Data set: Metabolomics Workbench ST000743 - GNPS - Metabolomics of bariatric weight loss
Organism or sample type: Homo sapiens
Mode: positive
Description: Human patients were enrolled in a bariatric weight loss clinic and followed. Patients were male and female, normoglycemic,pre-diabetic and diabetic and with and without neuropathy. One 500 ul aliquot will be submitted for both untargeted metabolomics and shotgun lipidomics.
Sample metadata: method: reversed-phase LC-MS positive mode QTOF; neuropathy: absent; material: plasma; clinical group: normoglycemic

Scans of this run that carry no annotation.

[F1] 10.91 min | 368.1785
MZ 88.113 | h 999
MZ 89.117 | h 466
MZ 102.127 | h 79
MZ 147.111 | h 84
MZ 187.145 | h 88
MZ 189.167 | h 76
MZ 243.207 | h 72
MZ 281.096 | h 77
MZ 323.309 | h 121
MZ 323.317 | h 150

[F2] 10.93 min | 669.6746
MZ 369.352 | h 725
MZ 370.355 | h 999

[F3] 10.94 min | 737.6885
MZ 369.341 | h 44
MZ 381.354 | h 53
MZ 461.408 | h 40
MZ 579.515 | h 42
MZ 579.528 | h 91
MZ 625.556 | h 29
MZ 702.559 | h 23
MZ 702.580 | h 61
MZ 735.351 | h 31
MZ 737.697 | h 999

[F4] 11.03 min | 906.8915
MZ 577.518 | h 185
MZ 579.534 | h 47
MZ 605.549 | h 999
MZ 607.565 | h 674
MZ 633.581 | h 273

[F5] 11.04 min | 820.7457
MZ 521.453 | h 888
MZ 523.473 | h 508
MZ 547.471 | h 999
MZ 549.482 | h 647
MZ 561.515 | h 184
MZ 575.505 | h 870
MZ 577.526 | h 265
MZ 762.590 | h 137
MZ 785.801 | h 244
MZ 803.810 | h 282

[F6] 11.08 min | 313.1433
MZ 91.055 | h 800
MZ 105.025 | h 49
MZ 149.023 | h 999
MZ 205.084 | h 352
MZ 239.082 | h 62
MZ 245.225 | h 37
MZ 269.046 | h 65
MZ 313.139 | h 584

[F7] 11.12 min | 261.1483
MZ 98.975 | h 989
MZ 98.986 | h 175
MZ 99.974 | h 176
MZ 142.031 | h 420
MZ 159.035 | h 333
MZ 160.034 | h 446
MZ 200.918 | h 874
MZ 201.073 | h 999
MZ 202.058 | h 501
MZ 261.152 | h 285

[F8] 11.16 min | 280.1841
MZ 121.028 | h 53
MZ 122.031 | h 45
MZ 149.023 | h 999
MZ 150.026 | h 998
MZ 205.087 | h 58
MZ 206.089 | h 155

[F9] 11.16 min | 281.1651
MZ 121.028 | h 35
MZ 122.034 | h 42
MZ 149.023 | h 598
MZ 150.026 | h 833
MZ 151.028 | h 999
MZ 206.088 | h 79
MZ 207.091 | h 202
MZ 281.163 | h 254

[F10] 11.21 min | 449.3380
MZ 59.062 | h 450
MZ 102.126 | h 18
MZ 367.238 | h 52
MZ 449.336 | h 999

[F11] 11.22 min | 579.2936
MZ 301.141 | h 999
MZ 579.292 | h 211

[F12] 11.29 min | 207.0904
MZ 65.930 | h 81
MZ 80.949 | h 60
MZ 105.030 | h 102
MZ 124.070 | h 74
MZ 124.937 | h 130
MZ 148.111 | h 41
MZ 150.032 | h 163
MZ 165.965 | h 999
MZ 192.099 | h 138
MZ 207.087 | h 192

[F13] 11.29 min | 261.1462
MZ 98.974 | h 999
MZ 99.981 | h 380
MZ 139.998 | h 338
MZ 141.005 | h 254
MZ 142.031 | h 213
MZ 158.993 | h 225
MZ 159.030 | h 225
MZ 200.968 | h 202
MZ 201.019 | h 152
MZ 201.049 | h 152

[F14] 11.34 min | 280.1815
MZ 121.028 | h 50
MZ 122.032 | h 36
MZ 149.023 | h 988
MZ 150.026 | h 999
MZ 205.085 | h 70
MZ 206.089 | h 167

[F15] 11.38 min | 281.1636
MZ 121.028 | h 43
MZ 122.031 | h 39
MZ 123.032 | h 35
MZ 149.023 | h 591
MZ 150.026 | h 848
MZ 151.028 | h 999
MZ 205.083 | h 32
MZ 206.089 | h 63
MZ 207.092 | h 182
MZ 281.165 | h 225

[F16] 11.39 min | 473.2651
MZ 59.063 | h 103
MZ 88.112 | h 27
MZ 325.009 | h 20
MZ 369.011 | h 17
MZ 386.318 | h 26
MZ 413.267 | h 368
MZ 414.271 | h 62
MZ 438.933 | h 14
MZ 456.398 | h 19
MZ 473.265 | h 999

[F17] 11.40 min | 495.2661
MZ 301.138 | h 39
MZ 413.267 | h 999
MZ 477.226 | h 120
MZ 495.262 | h 218

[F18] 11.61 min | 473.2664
MZ 59.063 | h 96
MZ 88.114 | h 36
MZ 227.000 | h 21
MZ 301.140 | h 24
MZ 301.148 | h 24
MZ 369.077 | h 23
MZ 378.914 | h 31
MZ 413.269 | h 324
MZ 414.274 | h 60
MZ 473.263 | h 999

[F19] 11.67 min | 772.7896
MZ 184.072 | h 26
MZ 279.232 | h 36
MZ 298.276 | h 22
MZ 475.525 | h 282
MZ 492.554 | h 46
MZ 571.613 | h 28
MZ 585.638 | h 20
MZ 643.633 | h 35
MZ 755.766 | h 589
MZ 772.792 | h 999
